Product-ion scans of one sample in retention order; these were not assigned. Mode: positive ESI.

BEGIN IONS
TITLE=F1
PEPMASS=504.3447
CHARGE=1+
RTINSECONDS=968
69.0320 4
70.9310 6
86.0971 100
87.0971 27
95.1311 6
121.0230 5
125.0610 17
136.0570 7
162.9360 22
181.0021 9
184.1230 7
445.1920 9
446.2161 93
487.3680 5
END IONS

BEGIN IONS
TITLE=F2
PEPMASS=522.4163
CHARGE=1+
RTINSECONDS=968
87.0950 16
103.9620 9
105.1420 100
125.8980 7
183.8590 69
258.2240 21
445.4190 9
504.4420 55
END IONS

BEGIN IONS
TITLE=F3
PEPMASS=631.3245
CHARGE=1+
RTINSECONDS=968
86.0911 15
105.0780 6
123.0040 4
184.0510 31
185.1621 6
202.0111 4
255.0181 6
256.1721 9
271.9561 7
282.0970 64
300.1230 5
312.0581 5
314.0381 35
330.0001 15
346.1941 9
360.0751 8
363.0610 5
402.4510 5
511.2750 6
511.6801 5
526.3071 20
529.3290 67
529.8420 5
530.2620 5
585.4061 100
595.5540 4
END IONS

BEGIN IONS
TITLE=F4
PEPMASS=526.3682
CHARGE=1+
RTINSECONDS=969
89.1180 84
133.1481 100
177.1250 28
221.1100 5
239.1400 6
283.2220 8
327.2800 68
END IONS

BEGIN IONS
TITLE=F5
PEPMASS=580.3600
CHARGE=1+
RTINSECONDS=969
85.9760 7
104.0650 13
184.1120 100
524.1890 8
END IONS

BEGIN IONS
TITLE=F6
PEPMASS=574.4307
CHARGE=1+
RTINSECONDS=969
71.0320 20
86.9151 16
89.0050 100
104.1090 34
105.1250 9
121.0221 24
123.1320 7
133.0721 60
146.9430 7
149.0111 11
165.0621 23
177.1480 20
184.1110 40
185.0010 14
209.1120 15
212.9120 11
221.1180 7
275.2510 24
319.3850 45
360.0630 7
383.1720 7
403.1760 32
411.2400 11
471.1530 7
515.3290 15
518.4340 14
539.4060 9
557.4050 23
END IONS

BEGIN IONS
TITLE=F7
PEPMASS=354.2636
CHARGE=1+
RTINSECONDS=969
57.0210 78
58.9750 33
69.0091 6
70.9970 84
72.9710 100
81.0750 17
85.0360 93
86.9311 58
96.1161 13
101.0651 9
102.0380 7
103.1240 19
116.9720 8
120.9981 28
151.1530 8
165.1280 8
184.0480 7
211.2040 16
225.1021 8
226.2280 8
262.1760 28
277.0770 7
284.2460 7
298.1160 25
300.3060 7
309.2250 10
336.3571 26
337.2060 30
END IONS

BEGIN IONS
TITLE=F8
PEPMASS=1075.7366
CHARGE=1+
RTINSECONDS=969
104.1031 100
105.1411 22
106.0690 5
146.9040 6
184.0381 21
347.3581 4
485.3091 16
486.2800 26
487.2220 29
488.2700 12
492.3820 18
493.4690 29
494.3140 28
495.4160 7
529.4050 6
544.4570 6
545.2590 13
546.3060 15
551.3720 5
552.4650 17
553.3140 7
553.6300 5
END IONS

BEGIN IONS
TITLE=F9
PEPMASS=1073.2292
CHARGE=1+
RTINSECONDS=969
86.0581 7
104.0900 100
146.9240 5
184.1160 5
198.1501 4
346.3460 6
485.2791 29
486.3590 11
492.3030 21
493.2160 7
544.4340 8
544.9500 5
551.3881 8
552.4261 4
END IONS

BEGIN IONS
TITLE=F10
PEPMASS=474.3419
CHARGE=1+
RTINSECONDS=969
56.9090 5
69.0251 5
80.9961 5
82.9990 5
95.0790 6
97.0400 5
109.1020 4
124.9680 6
127.0561 5
137.0550 9
142.9200 4
149.0651 6
155.0990 8
159.0040 70
199.0950 7
281.3390 8
299.2551 12
334.0961 5
396.9940 10
397.3600 100
418.3940 11
END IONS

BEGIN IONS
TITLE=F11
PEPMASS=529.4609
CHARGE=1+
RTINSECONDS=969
106.0240 78
107.0570 6
183.8840 65
185.1570 100
258.2720 13
259.2740 6
453.4470 8
512.5460 67
END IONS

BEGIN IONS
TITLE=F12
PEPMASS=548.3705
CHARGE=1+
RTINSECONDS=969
86.0640 4
104.1141 17
119.1251 5
184.0220 100
185.0300 26
490.2820 13
END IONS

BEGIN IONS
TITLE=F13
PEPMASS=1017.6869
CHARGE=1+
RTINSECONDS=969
104.0851 74
184.0941 100
478.3730 13
496.4030 55
504.3881 13
522.3980 57
END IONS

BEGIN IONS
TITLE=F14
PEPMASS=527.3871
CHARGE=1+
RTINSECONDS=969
89.0780 57
90.1050 11
133.1001 60
134.1400 17
177.1631 17
178.1521 7
184.0921 100
327.2100 26
328.1901 29
509.4260 20
END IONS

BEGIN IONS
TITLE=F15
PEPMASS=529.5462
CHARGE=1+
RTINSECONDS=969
87.0770 48
87.9680 14
105.9560 79
125.8310 17
183.9010 88
240.1861 5
258.1810 70
346.3680 100
452.3850 33
511.4700 76
END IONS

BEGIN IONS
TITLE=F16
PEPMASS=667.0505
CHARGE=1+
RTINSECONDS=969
114.9810 15
119.0690 8
166.0211 11
184.0090 100
185.0340 19
200.9570 7
222.0920 8
223.0340 11
228.0980 13
238.9161 13
328.7810 8
329.1410 7
400.4530 8
401.0050 15
402.1510 8
420.5110 8
488.0390 7
497.2780 12
500.8961 14
505.1020 8
514.7090 11
515.8520 12
520.1041 9
565.2661 10
581.1920 14
621.3390 15
624.9301 11
649.6120 11
END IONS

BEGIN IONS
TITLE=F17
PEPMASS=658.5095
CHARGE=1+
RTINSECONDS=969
70.9810 9
85.0780 5
86.0130 5
87.0071 18
90.0470 19
117.0720 6
118.9590 6
131.0550 7
133.1100 100
134.0360 19
146.9150 7
177.1360 32
178.0960 9
184.0591 15
221.0240 7
283.1620 10
372.2200 7
459.2681 12
460.2870 9
475.1841 5
476.3820 49
600.3900 23
END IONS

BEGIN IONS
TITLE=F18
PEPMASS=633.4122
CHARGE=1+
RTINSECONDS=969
89.1110 4
184.0710 100
185.0420 18
END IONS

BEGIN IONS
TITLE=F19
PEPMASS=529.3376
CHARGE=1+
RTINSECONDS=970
105.9050 40
183.9330 29
184.8000 100
258.2750 6
512.5891 34
END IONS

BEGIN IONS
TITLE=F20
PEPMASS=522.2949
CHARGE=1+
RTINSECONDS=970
86.0370 5
105.8641 40
125.9540 11
184.0660 51
258.2000 44
339.3810 61
445.4000 19
504.4530 100
END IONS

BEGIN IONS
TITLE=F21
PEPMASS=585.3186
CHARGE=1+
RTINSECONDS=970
86.0281 28
89.0690 8
102.0700 10
104.0780 100
109.1441 7
123.1570 7
133.1331 8
184.0660 29
185.0361 9
254.8830 19
255.8470 8
257.9881 13
272.0440 23
273.0180 6
282.0280 55
284.1990 13
285.0350 6
295.8610 8
300.0210 10
311.8830 9
314.0070 46
329.9830 21
346.2521 12
356.9861 8
402.2880 12
485.4190 9
526.2400 20
529.2870 69
END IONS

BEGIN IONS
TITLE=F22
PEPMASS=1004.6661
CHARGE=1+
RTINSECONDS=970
104.1230 59
137.0091 9
146.9490 7
183.9730 14
184.9851 12
338.1870 6
355.1250 8
402.0600 7
420.2520 7
433.7661 5
471.1541 6
478.4740 5
482.4641 7
492.2560 100
497.1011 7
504.8040 5
505.3910 7
523.5010 5
533.1750 5
550.0580 6
551.2910 25
551.6190 13
631.0990 5
641.2700 5
711.6490 6
855.1070 4
962.4200 7
986.3281 8
END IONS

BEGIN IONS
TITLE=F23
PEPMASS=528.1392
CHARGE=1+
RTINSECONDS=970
103.9570 10
105.9310 48
183.8550 100
258.2690 25
452.4930 12
511.5750 93
END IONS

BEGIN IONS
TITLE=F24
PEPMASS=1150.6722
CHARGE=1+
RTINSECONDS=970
85.9871 9
104.0820 93
124.8671 5
147.1091 5
184.0060 100
184.8650 4
339.3311 6
340.1851 4
485.3490 57
492.1750 5
504.2810 14
511.3810 15
522.2421 22
522.5931 17
529.3940 34
529.8050 11
530.8441 5
544.3530 27
622.5311 14
END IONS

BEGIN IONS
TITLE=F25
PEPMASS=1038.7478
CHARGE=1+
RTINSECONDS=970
104.1021 47
105.0650 4
184.0490 100
492.3750 4
510.3871 16
511.3770 20
529.5000 38
1038.7520 4
END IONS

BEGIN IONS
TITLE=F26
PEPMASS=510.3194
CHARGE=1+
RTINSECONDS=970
71.0130 6
87.0370 15
89.0220 18
102.1030 4
104.1251 29
123.1260 21
124.9951 9
133.0460 23
163.0140 10
177.1131 6
184.0910 60
185.0740 11
186.0880 8
255.2540 13
272.2310 5
312.3571 100
312.8130 7
327.2491 13
338.2990 5
452.3970 7
453.4030 48
494.3710 8
END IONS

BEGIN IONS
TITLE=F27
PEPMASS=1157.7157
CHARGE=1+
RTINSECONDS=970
86.0480 8
104.0690 50
184.1111 100
184.9720 13
485.1430 11
485.8201 4
486.2440 5
492.1610 10
492.7060 6
522.3400 6
522.6461 6
523.4140 6
529.2971 7
530.3561 8
545.3401 5
552.3301 6
636.3201 5
637.2670 13
637.6960 4
END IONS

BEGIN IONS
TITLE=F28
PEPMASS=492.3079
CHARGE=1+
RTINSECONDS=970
146.9870 100
177.0120 4
307.0911 12
346.3330 88
363.1570 85
368.3651 7
419.2820 38
448.2610 19
475.3600 10
END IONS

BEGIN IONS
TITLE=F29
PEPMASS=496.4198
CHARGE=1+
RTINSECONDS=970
183.9700 100
258.1790 11
313.3611 19
419.3530 7
478.4190 56
END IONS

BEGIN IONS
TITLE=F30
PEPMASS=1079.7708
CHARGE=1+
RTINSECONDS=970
104.1021 100
146.9230 6
184.0991 10
345.2290 4
491.3800 79
492.3741 91
550.4360 37
551.4630 41
END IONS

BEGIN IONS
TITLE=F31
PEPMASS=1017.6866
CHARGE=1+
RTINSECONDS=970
86.1121 8
184.0540 100
185.1420 22
186.0720 8
478.3370 5
479.3130 8
485.3070 7
496.4310 27
497.3590 38
498.3830 28
505.3560 10
506.4070 4
522.3750 28
523.3920 42
524.3890 28
END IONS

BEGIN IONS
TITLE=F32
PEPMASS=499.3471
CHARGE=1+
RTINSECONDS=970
87.1100 6
89.0310 5
104.0171 100
105.0751 52
133.1270 5
184.0311 96
185.0150 58
186.0871 76
187.0730 21
481.4330 35
END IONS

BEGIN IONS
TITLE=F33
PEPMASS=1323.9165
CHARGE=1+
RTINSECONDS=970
104.0850 100
184.1480 65
295.2690 6
331.0410 9
459.5390 16
476.9340 7
485.0560 21
491.3910 13
492.4090 15
497.2251 24
504.3030 11
511.4050 12
518.1040 6
523.3900 10
551.4581 19
579.2311 19
689.2140 11
741.8331 9
776.3480 5
796.6230 17
984.1090 6
986.7070 4
1306.7571 15
END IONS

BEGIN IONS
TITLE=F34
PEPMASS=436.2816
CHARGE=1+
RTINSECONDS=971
56.9820 29
70.9751 43
74.0920 42
87.0190 19
89.0891 11
97.1211 16
99.0461 12
102.0680 10
109.0821 9
118.9521 54
123.0740 10
124.8940 10
127.0721 100
149.0630 41
151.1161 11
154.9380 47
224.2360 9
264.1271 12
267.1110 12
282.1501 21
313.3191 11
333.2201 10
369.9020 11
372.4020 11
376.3270 12
380.3600 14
400.2891 13
418.1960 27
END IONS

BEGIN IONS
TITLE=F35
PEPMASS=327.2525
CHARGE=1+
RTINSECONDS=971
56.9601 100
57.9151 23
69.0060 7
72.9811 9
84.8980 7
89.0921 15
90.0210 8
95.1040 10
99.0271 14
108.9700 19
110.1240 9
127.0900 39
128.0950 28
132.9541 7
134.1600 5
184.1280 4
221.0830 44
224.9081 18
225.2860 5
226.9240 5
233.1950 4
239.0350 46
271.1241 5
300.2570 5
310.3030 6
311.3350 8
313.0651 20
END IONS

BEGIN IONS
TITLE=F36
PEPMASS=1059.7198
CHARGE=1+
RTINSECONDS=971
104.1161 91
105.0950 17
184.0960 100
185.0690 23
186.0440 7
511.4510 9
512.4270 16
513.4850 9
529.4790 40
530.4780 65
531.4550 45
END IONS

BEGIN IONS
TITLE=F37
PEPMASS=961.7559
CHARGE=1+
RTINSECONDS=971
98.0940 6
104.1261 61
104.9750 7
111.0360 7
184.0730 31
205.0600 7
211.1330 7
229.2330 11
310.9110 8
323.2200 8
365.3290 6
381.3250 5
388.2780 8
406.4150 6
434.4830 11
440.2630 7
504.4110 22
522.0161 11
522.3250 100
522.6910 37
523.0981 5
544.4960 8
574.2140 10
627.4640 14
643.5830 16
781.5701 6
799.4371 7
919.1920 16
END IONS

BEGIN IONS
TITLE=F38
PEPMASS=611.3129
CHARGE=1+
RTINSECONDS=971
73.0240 4
86.0551 13
86.9690 5
104.0930 72
238.9381 5
284.9470 6
299.0321 5
322.8280 4
355.1130 21
356.1060 5
357.0821 19
463.3140 7
485.3221 100
500.2531 7
544.4111 71
END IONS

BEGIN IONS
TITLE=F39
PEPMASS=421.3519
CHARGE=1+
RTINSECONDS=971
57.0321 33
57.8950 6
71.0530 32
81.0520 6
83.0440 6
85.1001 19
89.0130 58
95.0801 5
123.1551 7
133.1140 35
137.1131 5
149.0101 8
151.1250 4
171.0970 100
172.1600 82
177.0781 5
183.0341 5
239.2200 17
365.2420 18
403.3420 20
END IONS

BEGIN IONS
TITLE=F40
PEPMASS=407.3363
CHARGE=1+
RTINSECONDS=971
56.9540 59
68.9830 15
71.0090 63
80.9930 35
83.0301 9
85.0130 19
89.0110 100
95.0680 11
98.9640 11
109.1230 28
111.0760 9
121.0260 13
123.0310 26
133.1231 39
135.0871 10
136.8651 9
149.0010 70
176.8501 11
184.1560 11
235.0281 7
243.0551 8
285.2680 9
294.7150 8
295.1880 8
351.1550 24
361.1140 8
371.2010 20
389.3221 43
END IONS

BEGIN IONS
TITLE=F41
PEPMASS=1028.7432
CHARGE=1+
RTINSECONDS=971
86.1060 87
105.0311 87
147.0730 35
184.1691 100
185.0660 40
198.1340 28
202.9911 38
206.1370 26
328.1471 49
480.2610 30
485.3260 34
493.1710 28
496.4331 31
497.4080 41
498.3661 94
498.7800 27
512.6620 27
522.2310 37
531.2790 47
532.2321 30
551.7550 27
592.6760 30
624.8040 41
716.4880 26
810.4620 26
864.6030 38
925.5880 62
969.7320 28
END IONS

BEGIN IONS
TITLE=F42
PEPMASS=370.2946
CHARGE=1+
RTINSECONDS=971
56.9510 11
67.0031 7
70.9360 9
73.0560 10
80.9920 6
85.0470 19
96.8791 8
121.0471 18
123.1080 9
133.0631 7
138.9860 7
148.9171 94
149.9250 52
165.0720 19
167.0361 76
168.0420 53
202.1391 10
226.0130 7
227.0690 15
282.0250 27
283.9520 7
298.7880 16
299.2280 27
300.0891 100
310.3210 17
314.1641 11
327.9890 28
352.4200 12
END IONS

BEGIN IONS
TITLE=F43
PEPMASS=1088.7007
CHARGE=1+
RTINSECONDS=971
86.0861 16
104.0871 100
147.0080 6
173.9980 5
184.0120 11
272.2140 4
326.1990 7
346.2130 5
357.1980 4
388.1471 4
471.2070 5
485.3600 5
492.2710 22
492.9410 8
493.2650 21
501.2230 26
507.9490 6
508.3320 33
531.2000 8
534.1350 6
544.1680 16
551.3910 8
560.2180 20
567.2850 37
567.9450 5
885.7540 6
921.5250 5
999.6520 4
END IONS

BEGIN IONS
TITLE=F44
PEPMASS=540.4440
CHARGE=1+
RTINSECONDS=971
71.0150 6
85.0221 5
104.1360 10
133.0320 12
184.0750 100
END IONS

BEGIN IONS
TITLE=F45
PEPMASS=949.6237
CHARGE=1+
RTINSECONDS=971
104.1180 56
112.9960 5
137.0540 5
154.9260 7
172.9260 5
184.1071 65
201.0100 7
316.3340 7
378.2600 7
428.3331 8
463.1510 8
478.0330 5
478.5161 13
492.3110 6
496.3630 100
513.5440 5
518.4160 5
519.2940 8
562.9080 7
632.9130 9
707.6550 6
712.4640 6
770.4670 6
793.7150 5
803.6110 9
840.3920 5
889.2840 7
913.1990 7
END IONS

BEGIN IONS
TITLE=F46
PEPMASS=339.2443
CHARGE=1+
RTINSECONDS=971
55.0461 48
56.9310 83
66.9531 44
69.0110 100
71.0820 26
79.0820 9
81.0810 72
83.0950 90
85.1150 21
93.1180 26
95.0981 97
97.0861 86
107.0871 24
109.1121 58
111.0981 33
121.0770 55
123.1510 18
125.1500 12
135.0960 48
137.1151 7
149.0650 19
151.1711 7
163.0290 12
227.0970 15
247.2930 13
265.1841 14
283.1860 99
321.3200 12
END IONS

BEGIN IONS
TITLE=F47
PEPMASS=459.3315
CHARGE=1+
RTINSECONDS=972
57.0141 4
81.0160 4
83.0830 4
95.0870 5
109.1260 6
117.0770 15
146.9810 24
149.1051 11
159.0720 9
167.0450 6
221.0730 8
225.0300 12
239.0271 11
247.2470 4
265.1990 11
299.0440 10
313.2531 30
339.3300 15
347.2190 6
381.3271 100
403.2671 25
END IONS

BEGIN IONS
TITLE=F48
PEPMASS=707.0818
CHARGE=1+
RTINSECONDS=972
85.0690 6
86.0310 11
111.9361 16
116.9871 5
119.0410 6
130.0760 100
184.0730 33
185.0060 7
201.0990 4
315.3110 5
347.3370 4
378.0861 4
515.1940 4
563.4611 5
577.1880 4
579.4800 5
616.5601 4
638.9770 8
690.0380 12
690.6400 5
END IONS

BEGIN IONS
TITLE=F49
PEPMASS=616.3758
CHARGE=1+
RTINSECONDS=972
88.0930 16
89.0680 16
133.0831 14
142.1270 100
177.0840 5
307.2180 5
363.1960 23
419.2300 12
433.3600 15
475.3620 5
557.4070 12
END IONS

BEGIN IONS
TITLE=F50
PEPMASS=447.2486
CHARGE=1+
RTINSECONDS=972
57.0790 5
71.0990 5
85.0291 5
90.9980 5
99.1130 5
149.0551 22
165.0981 7
166.9590 4
301.1100 100
319.1501 20
328.1430 10
358.9540 5
360.9930 14
374.1000 8
430.2631 5
END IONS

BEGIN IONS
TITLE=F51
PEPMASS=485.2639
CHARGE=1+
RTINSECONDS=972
95.0871 5
102.0910 5
146.9420 100
177.0230 6
184.1420 7
339.3150 85
361.2980 6
441.2900 19
END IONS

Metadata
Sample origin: Homo sapiens
Mass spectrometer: Orbitrap Eclipse
Study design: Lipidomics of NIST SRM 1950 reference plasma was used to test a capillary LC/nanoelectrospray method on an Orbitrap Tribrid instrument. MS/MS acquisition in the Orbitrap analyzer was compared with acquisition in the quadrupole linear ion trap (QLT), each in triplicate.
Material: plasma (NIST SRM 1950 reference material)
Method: MS/MS in quadrupole linear ion trap
Title: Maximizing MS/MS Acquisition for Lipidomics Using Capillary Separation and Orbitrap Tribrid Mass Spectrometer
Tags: lipidomics, nanoLC, tribrid instrument
